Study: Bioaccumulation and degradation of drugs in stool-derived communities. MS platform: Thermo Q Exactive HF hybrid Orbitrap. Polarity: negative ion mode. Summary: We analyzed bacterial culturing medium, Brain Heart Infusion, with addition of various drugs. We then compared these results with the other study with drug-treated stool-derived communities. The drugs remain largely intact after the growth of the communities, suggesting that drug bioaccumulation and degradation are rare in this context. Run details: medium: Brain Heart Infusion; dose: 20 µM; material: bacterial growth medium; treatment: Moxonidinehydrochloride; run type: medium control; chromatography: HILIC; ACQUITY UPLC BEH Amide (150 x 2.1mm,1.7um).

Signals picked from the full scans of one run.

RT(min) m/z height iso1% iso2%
0.78 297.145 1.7e5 - -
0.79 87.044 8.1e5 - -
0.79 216.930 3.5e5 - -
0.79 303.083 2.8e5 - -
0.79 343.924 2.0e5 - -
0.79 230.960 1.8e5 - -
0.79 91.054 1.7e5 - -
0.79 213.124 1.3e5 - -
0.80 253.002 1.1e6 - -
0.80 173.056 2.1e5 - -
0.80 221.012 1.3e5 - -
0.81 358.167 2.7e5 - -
0.81 293.055 2.4e5 - -
0.81 183.780 2.0e5 - -
0.81 345.921 1.9e5 - -
0.81 281.115 1.8e5 - -
0.81 434.198 1.6e5 - -
0.81 315.156 1.5e5 - -
0.81 376.157 1.0e6 18 -
0.81 153.041 6.6e5 - -
0.81 251.070 6.3e5 - -
0.81 201.088 6.2e5 - -
0.81 283.007 4.4e5 - -
0.81 496.283 3.7e5 - -
0.81 324.010 3.6e5 - -
0.81 197.056 3.6e5 - -
0.81 208.061 3.5e5 - -
0.81 317.125 3.2e5 - -
0.81 370.016 2.6e5 - -
0.81 162.839 2.6e5 - -
0.81 154.050 2.4e5 - -
0.81 214.072 2.1e5 - -
0.81 229.083 2.0e5 - -
0.81 439.257 2.0e5 - -
0.81 182.387 1.9e5 - -
0.81 100.003 1.7e5 - -
0.81 345.135 1.6e5 - -
0.81 457.068 1.5e5 - -
0.81 240.088 1.5e5 - -
0.81 213.022 1.4e5 - -
0.82 389.154 8.6e5 22 -
0.82 329.013 8.3e5 - -
0.82 219.059 7.1e5 - -
0.82 255.135 5.6e5 - -
0.82 362.141 4.6e5 24 -
0.82 366.166 3.7e5 - -
0.82 237.041 3.5e5 - -
0.82 184.079 3.5e5 - -
0.82 195.077 3.5e5 - -
0.82 156.030 3.4e5 - -
0.82 246.078 3.2e5 - -
0.82 269.151 2.8e5 - -
0.82 297.075 2.8e5 - -
0.82 441.168 2.6e5 - -
0.82 221.056 2.0e5 - -
0.82 244.119 1.8e5 - -
0.82 420.182 1.8e5 - -
0.82 94.029 1.7e5 - -
0.82 311.125 1.6e5 - -
0.82 162.982 1.4e5 - -
0.82 354.082 1.4e5 - -
0.82 239.104 1.3e5 - -
0.82 245.049 1.2e5 - -
0.83 151.006 8.3e5 - -
0.83 295.109 5.7e5 - -
0.83 232.119 5.7e5 - -
0.83 233.012 3.4e5 - -
0.83 467.097 3.4e5 - -
0.83 328.157 3.3e5 - -
0.83 102.019 2.5e5 - -
0.83 308.955 2.3e5 - -
0.83 133.013 1.5e5 - -
0.83 173.002 1.5e5 - -
0.83 134.060 1.4e5 - -
0.83 310.952 1.3e5 - -
0.83 134.864 1.3e5 - -
0.83 282.019 1.3e5 - -
0.83 153.066 1.3e5 - -
0.83 301.141 9.6e5 - -
0.83 248.060 3.5e5 - -
0.83 189.040 3.1e5 - -
0.83 509.209 2.7e5 - -
0.83 157.050 2.6e5 - -
0.83 266.115 2.3e5 - -
0.83 132.867 2.0e5 - -
0.83 372.183 1.6e5 - -
0.83 316.119 1.6e5 - -
0.83 272.114 1.4e5 - -
0.83 154.998 1.4e5 - -
0.83 205.017 1.4e5 - -
0.83 263.035 1.3e5 - -
0.84 216.087 1.2e6 16 -
0.84 342.204 1.0e6 19 -
0.84 480.172 1.0e6 - -
0.84 309.101 9.4e5 19 -
0.84 374.144 8.8e5 25 -
0.84 243.135 7.5e5 14 -
0.84 331.156 6.5e5 - -
0.84 112.016 6.2e5 - -
0.84 194.045 4.5e5 - -
0.84 425.209 3.9e5 - -
0.84 142.050 3.4e5 - -
0.84 227.089 3.1e5 - -
0.84 179.038 2.8e5 - -
0.84 491.252 2.6e5 - -
0.84 232.028 2.4e5 - -
0.84 413.209 2.2e5 - -
0.84 169.017 2.2e5 - -
0.84 239.997 2.0e5 - -
0.84 80.964 1.9e5 - -
0.84 260.078 1.9e5 - -
0.84 181.061 1.8e5 - -
0.84 154.087 1.7e5 - -
0.84 212.056 1.7e5 - -
0.84 218.997 1.6e5 - -
0.84 394.199 1.6e5 - -
0.84 228.087 1.5e5 - -
0.84 317.007 1.5e5 - -
0.84 179.034 1.5e5 - -
0.84 261.059 1.4e5 - -
0.84 192.023 1.4e5 - -
0.84 144.943 1.4e5 - -
0.84 155.001 1.4e5 - -
0.84 285.146 1.2e5 - -
0.85 283.130 7.2e5 20 -
0.85 211.008 4.1e5 - -
0.85 246.991 4.1e5 - -
0.85 295.865 1.9e5 - -
0.85 304.047 1.9e5 - -
0.85 340.188 1.7e5 - -
0.85 467.081 1.5e5 - -
0.85 487.145 1.5e5 - -
0.85 172.991 1.4e5 - -
0.85 446.291 1.4e5 - -
0.85 265.096 1.3e5 - -
0.85 111.349 1.3e5 - -
0.85 257.078 3.1e5 - -
0.85 256.950 2.6e5 - -
0.85 171.029 2.3e5 - -
0.85 246.044 1.8e5 - -
0.85 311.169 1.4e5 - -
0.85 397.119 1.3e5 - -
0.85 110.691 1.2e5 - -
0.85 252.037 1.2e5 - -
0.86 229.119 1.3e6 11 -
0.86 332.059 1.0e6 - -
0.86 231.077 7.7e5 18 -
0.86 254.067 5.4e5 - -
0.86 186.077 4.0e5 - -
0.86 200.056 3.8e5 - -
0.86 257.067 3.8e5 - -
0.86 182.028 3.5e5 - -
0.86 357.167 3.3e5 - -
0.86 303.099 2.6e5 - -
0.86 148.043 2.5e5 - -
0.86 119.035 2.5e5 - -
0.86 247.109 2.1e5 - -
0.86 424.226 2.0e5 - -
0.86 290.107 1.8e5 - -
0.86 72.775 1.8e5 - -
0.86 297.109 1.8e5 - -
0.86 391.024 1.8e5 - -
0.86 481.175 1.7e5 - -
0.86 315.922 1.7e5 - -
0.86 72.774 1.7e5 - -
0.86 361.096 1.6e5 - -
0.86 222.937 1.6e5 - -
0.86 156.996 1.3e5 - -
0.87 194.996 6.2e5 - -
0.87 425.173 5.4e5 - -
0.87 389.052 4.5e5 - -
0.87 160.841 2.9e5 - -
0.87 410.210 2.4e5 - -
0.87 149.024 2.4e5 - -
0.87 217.065 2.4e5 - -
0.87 135.010 2.2e5 - -
0.87 444.156 1.9e5 - -
0.87 456.195 1.6e5 - -
0.87 114.019 7.0e5 - -
0.87 215.067 3.2e5 - -
0.87 112.040 1.4e5 - -
0.88 75.008 2.7e5 - -
0.88 237.088 2.2e5 - -
0.88 89.004 2.0e5 - -
0.88 432.145 1.8e5 - -
0.88 321.110 1.4e5 - -
0.89 325.120 1.2e6 24 -
0.89 173.062 3.7e5 - -
0.89 143.046 2.1e5 - -
0.89 308.081 2.0e5 - -
0.89 173.926 1.9e5 - -
0.89 105.016 1.5e5 - -
0.89 154.033 1.3e5 - -
0.89 169.061 9.8e5 - -
0.89 272.104 8.6e5 - -
0.89 134.046 7.8e5 - -
0.89 272.125 7.7e5 13 -
0.89 262.097 4.3e5 - -
0.89 253.083 4.1e5 - -
0.89 296.082 4.1e5 - -
